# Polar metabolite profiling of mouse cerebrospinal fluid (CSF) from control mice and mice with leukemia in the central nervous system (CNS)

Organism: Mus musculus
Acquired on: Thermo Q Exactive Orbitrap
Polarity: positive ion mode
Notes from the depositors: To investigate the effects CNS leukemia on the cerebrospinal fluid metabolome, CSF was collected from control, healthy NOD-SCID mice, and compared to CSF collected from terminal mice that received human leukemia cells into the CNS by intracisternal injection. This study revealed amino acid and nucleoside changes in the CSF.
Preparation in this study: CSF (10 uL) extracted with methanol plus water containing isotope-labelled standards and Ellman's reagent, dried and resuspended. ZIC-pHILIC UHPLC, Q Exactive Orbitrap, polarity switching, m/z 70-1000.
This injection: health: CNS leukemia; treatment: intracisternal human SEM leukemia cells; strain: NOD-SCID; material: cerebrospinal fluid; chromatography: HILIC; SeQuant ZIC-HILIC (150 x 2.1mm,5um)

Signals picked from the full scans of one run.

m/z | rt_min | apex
392.118 | 10.45 | 9.0e5
221.113 | 10.45 | 8.9e5
396.113 | 10.45 | 8.5e5
299.086 | 10.45 | 5.8e5
341.097 | 10.45 | 5.4e5
233.026 | 10.45 | 5.3e5
323.107 | 10.45 | 4.2e5
358.076 | 10.45 | 4.0e5
405.113 | 10.45 | 3.6e5
342.102 | 10.45 | 3.5e5
357.081 | 10.45 | 3.0e5
446.092 | 10.45 | 2.9e5
414.102 | 10.45 | 2.7e5
152.082 | 10.45 | 2.4e5
309.128 | 10.48 | 2.6e6
277.102 | 10.48 | 2.3e6
296.097 | 10.48 | 2.3e6
342.138 | 10.48 | 2.1e6
260.196 | 10.48 | 1.9e6
206.066 | 10.48 | 1.9e6
290.086 | 10.48 | 1.9e6
272.076 | 10.48 | 1.8e6
322.076 | 10.48 | 1.7e6
312.128 | 10.48 | 1.6e6
195.076 | 10.48 | 1.4e6
366.102 | 10.48 | 1.3e6
146.045 | 10.48 | 1.3e6
174.039 | 10.48 | 1.2e6
217.081 | 10.48 | 1.2e6
177.066 | 10.48 | 1.1e6
350.107 | 10.48 | 1.0e6
242.065 | 10.48 | 1.0e6
354.102 | 10.48 | 9.8e5
289.052 | 10.48 | 7.5e5
295.113 | 10.48 | 7.2e5
285.071 | 10.48 | 6.9e5
400.086 | 10.48 | 6.7e5
360.112 | 10.48 | 6.2e5
300.071 | 10.48 | 6.1e5
434.128 | 10.48 | 5.8e5
436.107 | 10.48 | 5.6e5
291.118 | 10.48 | 5.5e5
402.102 | 10.48 | 5.1e5
394.097 | 10.48 | 5.0e5
173.044 | 10.48 | 4.8e5
347.107 | 10.48 | 4.2e5
428.082 | 10.48 | 3.8e5
448.106 | 10.48 | 3.7e5
276.090 | 10.48 | 3.5e5
254.065 | 10.48 | 3.3e5
338.071 | 10.48 | 3.2e5
150.076 | 10.48 | 3.2e5
387.102 | 10.48 | 3.2e5
331.064 | 10.48 | 3.0e5
286.091 | 10.48 | 2.9e5
140.070 | 10.48 | 2.6e5
112.058 | 10.48 | 2.6e5
462.123 | 10.48 | 2.5e5
316.102 | 10.48 | 2.3e5
131.034 | 10.51 | 2.7e6
276.071 | 10.51 | 2.3e6
248.076 | 10.51 | 2.1e6
261.071 | 10.51 | 1.8e6
348.092 | 10.51 | 1.6e6
235.092 | 10.51 | 1.4e6
226.055 | 10.51 | 9.7e5
173.055 | 10.51 | 9.5e5
352.123 | 10.51 | 9.4e5
130.086 | 10.51 | 6.8e5
439.019 | 10.51 | 6.5e5
398.128 | 10.51 | 5.8e5
273.071 | 10.51 | 5.6e5
295.084 | 10.51 | 4.5e5
342.081 | 10.51 | 4.3e5
249.060 | 10.51 | 3.9e5
444.078 | 10.51 | 3.8e5
237.079 | 10.51 | 3.6e5
309.100 | 10.51 | 3.4e5
449.104 | 10.51 | 3.4e5
389.118 | 10.51 | 3.3e5
379.134 | 10.51 | 3.0e5
306.118 | 10.51 | 2.9e5
421.107 | 10.51 | 2.9e5
317.060 | 10.51 | 2.9e5
272.025 | 10.51 | 2.7e5
478.118 | 10.51 | 2.6e5
441.035 | 10.51 | 2.6e5
194.092 | 10.51 | 2.6e5
311.086 | 10.51 | 2.1e5
231.011 | 10.53 | 2.1e6
164.055 | 10.53 | 1.5e6
277.139 | 10.53 | 1.4e6
365.118 | 10.53 | 6.7e5
267.090 | 10.53 | 6.0e5
113.023 | 10.53 | 5.1e5
365.068 | 10.53 | 3.8e5
300.082 | 10.53 | 3.7e5
170.081 | 10.53 | 2.9e5
258.079 | 10.53 | 2.8e5
226.080 | 10.53 | 2.6e5
291.082 | 10.56 | 2.1e6
251.040 | 10.56 | 4.1e5
270.060 | 10.56 | 3.7e5
224.055 | 10.56 | 3.6e5
313.051 | 10.56 | 3.1e5
169.060 | 10.56 | 2.7e5
448.121 | 10.56 | 2.3e5
371.060 | 10.59 | 1.2e6
367.133 | 10.59 | 4.6e5
333.092 | 10.59 | 3.9e5
375.102 | 10.59 | 3.8e5
447.072 | 10.59 | 3.4e5
212.055 | 10.61 | 2.2e6
304.102 | 10.61 | 1.5e6
393.113 | 10.61 | 6.8e5
480.134 | 10.61 | 4.3e5
230.053 | 10.61 | 4.2e5
468.134 | 10.61 | 2.9e5
140.082 | 10.61 | 2.9e5
316.112 | 10.61 | 2.7e5
379.087 | 10.61 | 2.4e5
201.050 | 10.64 | 1.7e6
206.113 | 10.64 | 1.2e6
338.119 | 10.64 | 6.7e5
168.029 | 10.64 | 6.6e5
194.045 | 10.64 | 4.6e5
307.065 | 10.64 | 4.5e5
424.144 | 10.64 | 4.2e5
276.155 | 10.64 | 4.2e5
132.102 | 10.64 | 3.7e5
74.098 | 10.64 | 2.6e5
210.076 | 10.67 | 4.0e5
202.118 | 10.67 | 2.9e5
244.045 | 10.69 | 9.3e5
247.140 | 10.69 | 4.2e5
219.133 | 10.69 | 4.0e5
247.128 | 10.69 | 3.9e5
144.102 | 10.69 | 3.8e5
423.123 | 10.69 | 2.6e5
136.039 | 10.69 | 2.4e5
128.034 | 10.72 | 2.1e6
426.123 | 10.72 | 6.9e5
263.123 | 10.72 | 6.8e5
207.061 | 10.72 | 5.4e5
367.076 | 10.72 | 3.7e5
333.042 | 10.72 | 3.6e5
198.039 | 10.72 | 3.4e5
353.107 | 10.72 | 3.4e5
189.066 | 10.72 | 2.5e5
243.061 | 10.72 | 2.1e5
230.113 | 10.72 | 2.0e5
316.065 | 10.74 | 6.9e5
337.123 | 10.74 | 4.1e5
172.024 | 10.77 | 2.9e5
442.155 | 10.77 | 2.6e5
306.081 | 10.80 | 1.4e6
391.086 | 10.80 | 1.4e6
328.086 | 10.80 | 1.2e6
387.091 | 10.80 | 8.2e5
356.118 | 10.80 | 7.3e5
454.155 | 10.80 | 6.3e5
346.076 | 10.80 | 4.7e5
335.096 | 10.80 | 4.1e5
414.124 | 10.80 | 4.0e5
414.102 | 10.80 | 3.1e5
431.079 | 10.80 | 2.9e5
148.087 | 10.80 | 2.3e5
209.077 | 10.80 | 2.2e5
205.154 | 10.82 | 7.3e5
335.072 | 10.82 | 6.8e5
208.045 | 10.82 | 5.8e5
466.117 | 10.82 | 3.1e5
392.129 | 10.82 | 3.0e5
170.092 | 10.82 | 2.6e5
266.149 | 10.82 | 2.2e5
369.054 | 10.85 | 4.9e5
273.079 | 10.85 | 1.9e5
319.076 | 10.88 | 9.2e5
253.102 | 10.88 | 3.0e5
268.045 | 10.90 | 3.1e5
470.150 | 10.90 | 2.6e5
303.118 | 10.90 | 2.3e5
361.087 | 10.90 | 2.1e5
412.144 | 10.90 | 1.9e5
199.107 | 10.93 | 2.6e6
420.112 | 10.93 | 9.6e5
432.112 | 10.93 | 7.7e5
229.118 | 10.93 | 7.1e5
440.139 | 10.93 | 5.2e5
383.128 | 10.93 | 5.1e5
412.108 | 10.93 | 4.2e5
340.113 | 10.93 | 3.6e5
200.103 | 10.93 | 2.7e5
238.055 | 10.93 | 2.6e5
452.103 | 10.93 | 2.4e5
255.060 | 10.93 | 2.1e5
387.054 | 10.96 | 1.2e6
408.160 | 10.96 | 9.1e5
294.117 | 10.96 | 8.9e5
385.085 | 10.96 | 8.0e5
